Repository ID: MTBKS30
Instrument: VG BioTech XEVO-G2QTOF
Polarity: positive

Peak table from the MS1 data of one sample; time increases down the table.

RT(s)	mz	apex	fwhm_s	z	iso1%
52	312.809	4.1e2	1	-	-
52	382.094	4.0e2	1	-	-
52	90.058	3.8e2	1	-	-
52	175.149	3.7e2	1	-	-
52	312.820	4.3e2	1	-	-
52	383.076	4.3e2	2	-	-
52	446.750	5.7e2	1	-	-
52	517.004	4.6e2	1	-	-
52	295.110	4.4e2	1	-	-
52	132.065	4.2e2	2	-	-
52	399.143	3.9e2	1	-	-
52	446.735	3.6e2	1	-	-
53	163.062	3.8e2	1	-	-
53	131.034	5.6e2	1	-	-
53	434.910	4.0e2	2	-	-
53	132.056	4.0e2	1	-	-
53	134.082	1.0e3	2	-	-
53	247.055	4.4e2	1	-	-
53	150.061	3.7e2	2	-	-
53	408.093	7.1e2	2	-	-
53	184.070	8.5e2	1	-	-
53	177.109	4.5e2	1	-	-
53	324.013	6.1e2	1	-	-
53	328.122	3.7e2	1	-	-
53	310.822	3.6e2	1	-	-
53	113.072	9.5e2	2	-	-
53	118.087	7.7e2	1	-	-
53	472.834	4.6e2	1	-	-
53	316.149	3.9e2	1	-	-
53	329.007	4.0e2	2	-	-
53	221.030	7.0e2	1	-	-
53	99.044	6.9e2	2	-	-
54	233.985	5.6e2	1	-	-
54	479.008	4.3e2	2	-	-
54	184.074	9.0e2	1	-	-
54	204.088	8.2e2	2	-	-
54	279.050	5.4e2	1	-	-
54	220.033	5.1e2	4	-	-
54	332.967	7.2e2	2	-	-
54	220.029	5.5e2	2	-	-
54	331.963	8.0e2	1	-	-
54	479.016	4.1e2	2	-	-
54	207.008	3.7e2	3	-	-
54	332.961	5.5e2	1	-	-
54	467.885	5.1e2	1	-	-
54	215.971	4.2e2	2	-	-
54	128.044	3.8e2	1	-	-
54	243.027	8.9e2	4	-	-
54	353.083	5.9e2	1	-	-
54	414.049	5.8e2	2	-	-
54	369.910	5.3e2	1	-	-
54	331.969	4.0e2	1	-	-
55	233.988	6.9e2	1	-	-
55	166.090	4.2e2	2	-	-
55	174.889	7.1e2	1	-	-
55	313.945	4.1e2	1	-	-
55	247.058	9.5e2	1	-	-
55	331.955	8.0e2	1	-	-
55	215.973	5.1e2	1	-	-
55	323.977	4.8e2	2	-	-
55	430.938	4.6e2	1	-	-
55	305.964	8.7e2	1	1	18
55	130.967	4.9e2	1	-	-
55	293.068	4.7e2	1	-	-
55	160.099	6.8e2	1	-	-
55	353.087	5.9e2	1	-	-
55	129.058	5.7e2	1	-	-
55	263.027	6.7e2	1	-	-
55	467.883	4.8e2	1	-	-
55	129.051	4.2e2	1	-	-
55	115.040	3.8e2	3	-	-
55	493.999	4.4e2	1	-	-
55	495.032	3.7e2	1	-	-
56	259.019	3.7e2	1	-	-
56	429.937	6.0e2	1	-	-
56	149.070	3.7e2	1	-	-
56	448.171	3.6e2	1	-	-
56	306.007	7.2e2	1	-	-
56	836.138	7.0e2	2	-	-
56	432.176	4.3e2	1	-	-
56	117.080	3.8e2	1	-	-
56	247.061	9.2e2	2	-	-
56	134.082	5.8e2	2	-	-
56	166.087	4.8e2	1	-	-
56	476.154	4.2e2	1	-	-
56	134.039	3.7e2	1	-	-
56	494.013	8.0e2	2	-	-
56	173.023	5.4e2	2	-	-
56	591.991	5.1e2	1	-	-
56	109.029	1.0e3	3	-	-
56	70.066	5.1e2	2	-	-
56	124.037	4.6e2	1	-	-
56	558.091	7.0e2	3	-	-
56	106.049	5.8e2	2	-	-
56	294.000	5.4e2	1	-	-
56	486.032	4.5e2	1	-	-
56	836.110	4.3e2	2	-	-
56	205.119	4.1e2	2	-	-
56	115.039	8.8e2	3	-	-
56	117.076	5.5e2	1	-	-
